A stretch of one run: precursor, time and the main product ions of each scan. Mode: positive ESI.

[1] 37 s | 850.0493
{"peak_list": [[158.977,13],[175.006,15],[248.911,17],[267.008,13],[391.940,11],[401.825,11],[451.960,14],[494.828,11],[500.996,12],[520.726,12],[543.962,12],[707.144,14],[808.001,100],[808.079,12]]}

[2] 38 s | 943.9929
{"peak_list": [[107.958,27],[361.930,33],[424.477,28],[483.165,22],[488.750,17],[516.791,19],[660.124,23],[682.696,23],[699.659,23],[777.777,22],[794.411,23],[901.968,22],[921.976,19],[944.001,100]]}

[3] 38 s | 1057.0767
{"peak_list": [[135.004,31],[136.035,28],[136.075,69],[137.077,43],[375.902,30],[828.242,33],[845.781,29],[872.046,34],[901.998,29],[927.902,34],[943.990,100],[944.191,31],[944.998,73],[1039.970,29]]}

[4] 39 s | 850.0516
{"peak_list": [[169.956,15],[245.008,16],[348.974,15],[379.026,17],[452.002,15],[460.989,15],[523.966,16],[524.958,14],[555.754,16],[675.987,24],[677.076,17],[808.000,100],[808.763,19],[808.995,22]]}

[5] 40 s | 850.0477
{"peak_list": [[207.906,18],[328.969,16],[351.842,15],[414.835,15],[431.923,14],[529.304,16],[655.976,17],[666.690,16],[675.986,19],[684.522,15],[696.004,14],[808.002,100],[809.004,24],[810.015,15]]}

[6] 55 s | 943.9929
{"peak_list": [[204.099,14],[289.059,12],[386.976,17],[398.878,17],[420.007,14],[439.134,19],[493.792,16],[498.480,20],[508.001,14],[527.903,13],[634.698,13],[659.209,18],[899.823,13],[943.988,100]]}

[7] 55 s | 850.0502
{"peak_list": [[193.988,14],[277.977,16],[332.999,13],[389.002,14],[391.932,20],[460.991,14],[543.964,16],[563.967,18],[675.976,14],[693.987,16],[743.478,15],[791.004,13],[807.996,100],[809.012,25]]}

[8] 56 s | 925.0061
{"peak_list": [[229.926,2],[247.925,2],[319.942,3],[341.934,3],[453.950,4],[545.955,4],[565.960,6],[657.956,2],[677.973,9],[678.980,2],[789.994,12],[790.985,3],[922.008,100],[923.013,34]]}

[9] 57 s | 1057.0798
{"peak_list": [[136.074,88],[560.488,31],[563.966,26],[612.808,24],[629.714,24],[783.900,23],[826.342,32],[877.102,27],[887.922,26],[921.958,29],[943.836,26],[943.997,100],[944.997,32],[995.959,28]]}

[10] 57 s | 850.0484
{"peak_list": [[247.942,11],[256.961,12],[295.901,10],[297.090,10],[436.943,9],[542.017,9],[563.969,13],[566.934,10],[591.108,9],[640.417,12],[655.992,10],[675.988,15],[808.003,100],[808.989,15]]}

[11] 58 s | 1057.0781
{"peak_list": [[97.890,29],[132.981,19],[136.070,88],[137.079,21],[472.701,19],[481.827,24],[503.874,20],[655.993,20],[702.283,23],[789.980,23],[944.000,100],[944.435,19],[944.967,26],[946.008,21]]}

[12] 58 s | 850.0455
{"peak_list": [[308.966,13],[319.931,16],[329.980,10],[460.961,9],[465.828,11],[516.759,11],[543.955,10],[563.945,10],[563.978,9],[650.210,10],[675.991,16],[696.998,10],[808.000,100],[808.992,10]]}

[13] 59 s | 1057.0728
{"peak_list": [[129.908,21],[132.113,28],[132.988,24],[136.075,52],[139.002,28],[516.899,18],[647.792,29],[650.555,19],[686.841,18],[776.151,19],[895.935,26],[921.982,18],[943.981,79],[944.002,100]]}

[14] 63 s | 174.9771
{"peak_list": [[114.987,52],[120.946,27],[138.959,80],[140.947,37],[156.964,100],[157.964,39],[162.038,35],[167.958,48],[174.979,42]]}

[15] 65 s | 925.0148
{"peak_list": [[321.930,2],[453.941,2],[565.965,5],[657.975,3],[677.975,8],[678.973,3],[789.986,12],[922.010,100],[923.016,29]]}

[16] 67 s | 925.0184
{"peak_list": [[321.928,2],[453.951,4],[543.962,2],[565.957,6],[657.970,3],[675.973,3],[677.972,9],[678.973,3],[789.985,13],[790.991,2],[921.842,2],[922.010,100],[923.014,25]]}

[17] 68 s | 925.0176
{"peak_list": [[256.959,2],[259.940,2],[320.912,2],[321.923,3],[563.958,3],[565.963,7],[566.951,2],[657.974,3],[677.974,14],[678.992,2],[789.995,15],[791.002,4],[922.010,100],[923.015,38]]}

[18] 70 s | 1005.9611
{"peak_list": [[384.911,31],[410.049,25],[436.007,46],[465.098,38],[482.877,32],[669.834,34],[697.686,55],[922.018,34],[937.963,39],[944.038,33],[969.977,31],[972.104,32],[1003.221,33],[1005.963,100]]}

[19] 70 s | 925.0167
{"peak_list": [[247.936,3],[248.918,3],[321.928,6],[341.936,3],[433.943,6],[453.950,4],[545.954,4],[565.960,4],[657.974,3],[677.979,11],[678.981,4],[789.997,16],[922.011,100],[923.011,41]]}

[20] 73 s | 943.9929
{"peak_list": [[210.073,54],[325.864,46],[383.849,68],[395.474,68],[410.097,82],[413.121,51],[425.014,100],[442.481,69],[498.509,49],[507.481,69],[526.884,43],[565.191,51],[614.933,65],[901.447,68]]}

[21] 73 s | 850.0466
{"peak_list": [[173.988,9],[186.915,10],[217.966,10],[236.249,10],[308.116,10],[358.933,10],[490.383,11],[556.138,9],[563.975,10],[565.962,9],[675.979,16],[740.409,9],[807.998,100],[808.976,14]]}

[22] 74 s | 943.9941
{"peak_list": [[339.986,13],[433.476,16],[437.384,12],[480.487,12],[498.514,19],[572.073,13],[657.983,11],[677.966,11],[789.997,12],[798.691,11],[901.979,11],[923.602,14],[940.970,13],[943.986,100]]}

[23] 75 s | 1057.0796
{"peak_list": [[136.072,84],[146.044,26],[292.902,21],[390.055,27],[575.821,21],[666.665,26],[732.238,19],[811.522,20],[829.984,20],[943.985,100],[945.002,44],[945.958,19],[946.963,25],[1037.904,19]]}

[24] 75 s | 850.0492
{"peak_list": [[175.069,12],[175.984,12],[298.942,10],[420.966,10],[429.957,11],[481.700,10],[494.863,10],[563.910,11],[600.879,10],[675.962,24],[695.982,10],[808.000,100],[808.989,16],[809.041,16]]}

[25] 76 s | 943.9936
{"peak_list": [[472.143,14],[490.137,23],[498.487,30],[520.944,16],[590.015,20],[593.816,21],[618.794,28],[620.677,21],[707.706,19],[805.936,15],[818.039,14],[901.992,26],[942.174,17],[943.986,100]]}

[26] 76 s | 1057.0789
{"peak_list": [[122.100,24],[135.004,28],[136.074,100],[137.077,26],[141.133,25],[154.077,26],[185.108,21],[507.132,26],[523.860,25],[609.924,28],[704.162,23],[941.917,24],[943.989,71],[945.977,43]]}

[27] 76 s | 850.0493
{"peak_list": [[175.987,16],[200.989,19],[210.916,18],[246.918,17],[326.868,16],[328.020,22],[391.924,18],[543.993,16],[563.975,20],[584.945,16],[675.978,27],[778.593,16],[807.996,100],[809.009,17]]}

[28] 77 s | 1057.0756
{"peak_list": [[124.934,18],[136.073,52],[398.250,17],[409.876,15],[513.868,15],[531.013,17],[601.572,14],[834.682,14],[943.989,100],[944.130,15],[945.004,20],[945.316,19],[946.003,14],[995.948,15]]}

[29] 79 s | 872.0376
{"peak_list": [[171.006,24],[355.398,56],[372.909,39],[434.936,6],[435.870,30],[501.955,12],[528.814,33],[671.618,12],[690.770,19],[734.977,14],[829.982,100],[830.975,32],[831.970,22]]}

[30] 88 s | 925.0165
{"peak_list": [[247.937,2],[321.930,5],[341.935,3],[453.944,4],[545.963,2],[565.961,4],[566.961,2],[655.982,2],[657.984,2],[677.973,11],[789.988,15],[790.996,6],[922.011,100],[923.014,39]]}

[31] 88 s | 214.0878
{"peak_list": [[110.945,37],[136.072,100],[150.965,20],[167.910,55],[168.925,35],[169.971,41],[172.114,44],[174.969,54],[184.975,64]]}

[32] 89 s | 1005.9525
{"peak_list": [[154.094,36],[509.883,35],[565.963,39],[678.946,37],[733.774,34],[789.997,35],[795.999,41],[831.809,44],[842.658,39],[943.976,34],[944.967,34],[945.010,32],[956.068,33],[1005.952,100]]}

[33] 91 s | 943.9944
{"peak_list": [[150.969,15],[175.037,17],[401.860,17],[453.013,19],[498.482,18],[511.501,22],[637.961,16],[726.143,15],[749.540,16],[829.995,19],[866.342,17],[934.430,15],[934.880,15],[943.997,100]]}

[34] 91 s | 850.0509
{"peak_list": [[111.976,11],[135.009,10],[175.989,11],[209.952,10],[254.970,12],[304.924,13],[319.939,14],[359.957,11],[401.968,12],[581.124,10],[675.969,20],[807.653,11],[807.995,100],[809.000,42]]}

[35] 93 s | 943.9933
{"peak_list": [[386.471,19],[410.134,13],[442.983,17],[481.879,15],[496.591,13],[498.505,41],[606.062,12],[610.740,12],[755.153,12],[834.066,13],[871.935,14],[887.981,16],[901.988,23],[943.987,100]]}

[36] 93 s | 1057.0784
{"peak_list": [[135.124,15],[136.075,67],[368.827,17],[591.011,16],[624.371,14],[635.962,14],[655.733,16],[718.035,16],[790.014,21],[943.518,15],[943.985,100],[944.986,49],[945.040,17],[1021.888,17]]}

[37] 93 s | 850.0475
{"peak_list": [[227.927,14],[317.001,12],[368.965,14],[381.965,15],[447.191,13],[552.025,13],[563.950,13],[583.968,11],[675.941,14],[675.977,29],[737.779,12],[766.550,12],[808.000,100],[809.004,27]]}

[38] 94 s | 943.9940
{"peak_list": [[249.009,12],[286.999,14],[392.847,12],[395.471,11],[480.984,14],[498.491,19],[507.486,11],[550.894,13],[565.968,13],[619.428,12],[854.247,11],[901.982,23],[922.006,12],[943.987,100]]}

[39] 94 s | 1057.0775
{"peak_list": [[134.972,14],[136.073,100],[136.114,17],[137.074,26],[216.962,13],[392.847,16],[469.293,13],[742.013,15],[833.549,13],[871.247,16],[943.996,71],[944.977,26],[945.042,15],[946.007,17]]}

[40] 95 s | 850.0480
{"peak_list": [[164.957,16],[263.000,15],[292.984,17],[420.970,15],[436.964,15],[451.959,30],[453.912,15],[563.982,17],[656.004,17],[675.990,19],[693.985,22],[695.008,16],[807.996,100],[808.986,30]]}

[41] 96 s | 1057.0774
{"peak_list": [[136.073,87],[136.097,17],[139.051,19],[331.993,25],[413.049,18],[512.727,18],[741.666,20],[745.612,18],[910.721,24],[943.992,100],[944.306,16],[944.990,51],[946.007,18],[1053.007,21]]}

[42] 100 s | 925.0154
{"peak_list": [[229.918,3],[319.937,2],[321.928,2],[433.944,2],[453.949,3],[565.965,4],[675.970,2],[677.975,8],[789.994,11],[790.992,4],[922.010,100],[923.012,26]]}

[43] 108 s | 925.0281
{"peak_list": [[250.912,3],[321.935,3],[341.943,3],[454.932,2],[545.961,2],[565.962,6],[566.954,2],[657.962,2],[677.974,11],[789.994,14],[790.990,3],[922.009,100],[923.014,29]]}

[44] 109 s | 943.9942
{"peak_list": [[161.013,15],[250.733,16],[442.481,17],[451.490,15],[656.009,16],[673.594,13],[710.095,14],[711.857,12],[815.802,12],[878.871,13],[901.998,15],[922.036,12],[928.733,12],[943.994,100]]}

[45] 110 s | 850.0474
{"peak_list": [[167.931,12],[226.026,14],[236.963,18],[238.958,12],[247.933,11],[257.730,12],[267.978,13],[374.005,15],[391.956,12],[411.950,12],[523.945,12],[693.985,12],[807.998,100],[809.008,25]]}

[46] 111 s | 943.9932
{"peak_list": [[329.232,19],[361.850,16],[388.473,20],[395.479,19],[452.941,18],[489.498,15],[612.778,13],[657.983,14],[684.095,17],[789.958,15],[815.774,13],[869.122,14],[882.019,13],[943.979,100]]}

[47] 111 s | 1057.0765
{"peak_list": [[114.103,15],[136.074,100],[136.121,14],[158.964,13],[483.125,13],[522.885,10],[550.525,11],[663.780,11],[789.972,10],[806.540,10],[943.998,92],[944.099,11],[944.995,12],[946.022,11]]}

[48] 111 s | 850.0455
{"peak_list": [[155.009,18],[245.934,13],[256.960,13],[425.946,14],[431.950,13],[523.946,21],[656.172,13],[675.974,36],[695.982,25],[807.524,13],[808.000,100],[808.976,42],[809.014,16],[810.011,14]]}

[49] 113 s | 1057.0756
{"peak_list": [[134.997,8],[136.071,28],[136.093,15],[137.077,9],[419.077,9],[452.831,7],[813.393,9],[825.849,8],[898.856,9],[923.009,8],[928.938,8],[943.993,100],[944.088,8],[944.982,26]]}

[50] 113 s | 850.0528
{"peak_list": [[106.015,12],[108.064,15],[175.992,13],[221.939,14],[257.938,11],[300.948,12],[328.968,20],[564.983,12],[584.257,12],[635.965,15],[655.971,14],[675.978,35],[807.999,100],[809.000,24]]}

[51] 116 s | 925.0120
{"peak_list": [[238.951,2],[247.938,2],[321.928,5],[342.901,2],[411.944,2],[433.944,4],[453.949,4],[545.949,2],[565.961,7],[657.971,3],[677.975,11],[789.989,11],[922.009,100],[923.010,38]]}

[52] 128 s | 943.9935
{"peak_list": [[53.925,12],[156.955,13],[383.004,15],[395.482,17],[442.468,15],[498.478,13],[499.002,14],[503.141,18],[507.490,12],[606.101,12],[677.992,12],[834.192,14],[901.975,12],[943.989,100]]}

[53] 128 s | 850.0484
{"peak_list": [[226.972,17],[305.209,25],[328.979,16],[368.984,25],[426.365,21],[482.981,18],[563.974,26],[564.009,19],[655.970,18],[672.866,24],[675.969,22],[807.874,18],[808.002,100],[810.017,17]]}

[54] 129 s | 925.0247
{"peak_list": [[175.988,3],[319.933,3],[321.930,4],[433.942,3],[453.946,4],[454.931,5],[565.961,6],[566.944,3],[677.977,9],[678.961,4],[789.987,17],[790.991,3],[922.012,100],[923.011,37]]}

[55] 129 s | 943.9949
{"peak_list": [[114.090,19],[274.834,19],[428.962,16],[433.496,16],[442.506,15],[480.473,20],[480.986,22],[507.988,16],[592.745,22],[672.149,18],[677.954,14],[684.829,14],[788.526,17],[943.991,100]]}

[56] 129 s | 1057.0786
{"peak_list": [[114.105,13],[136.072,61],[139.011,19],[491.971,16],[590.721,14],[680.695,15],[778.615,16],[829.646,13],[943.994,100],[944.995,46],[946.375,15],[986.085,13],[1013.903,13],[1021.897,15]]}

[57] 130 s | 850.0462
{"peak_list": [[154.994,16],[236.975,14],[299.927,16],[319.929,15],[348.981,15],[411.931,14],[541.956,17],[563.964,17],[655.982,19],[675.864,17],[675.985,15],[677.029,13],[807.999,100],[809.007,16]]}

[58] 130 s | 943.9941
{"peak_list": [[135.009,20],[442.472,19],[442.996,18],[452.018,28],[508.019,25],[585.344,28],[612.413,21],[613.049,17],[625.570,18],[672.876,19],[692.899,25],[788.654,19],[795.954,17],[943.991,100]]}

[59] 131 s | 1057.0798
{"peak_list": [[107.967,19],[136.073,82],[137.082,25],[556.884,21],[603.394,32],[662.032,25],[677.992,24],[760.554,21],[922.023,25],[943.986,100],[944.104,49],[944.563,18],[944.985,58],[946.008,21]]}

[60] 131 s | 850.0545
{"peak_list": [[92.032,19],[129.951,15],[319.931,15],[328.020,16],[360.937,16],[523.955,19],[543.961,29],[607.037,15],[608.204,15],[635.952,15],[675.991,16],[676.971,17],[808.005,100],[809.009,27]]}

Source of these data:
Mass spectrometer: maXis
Dose: 10 µM
Run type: standard
Extract: methanol
Study: NIH Pharmacologically Active Library
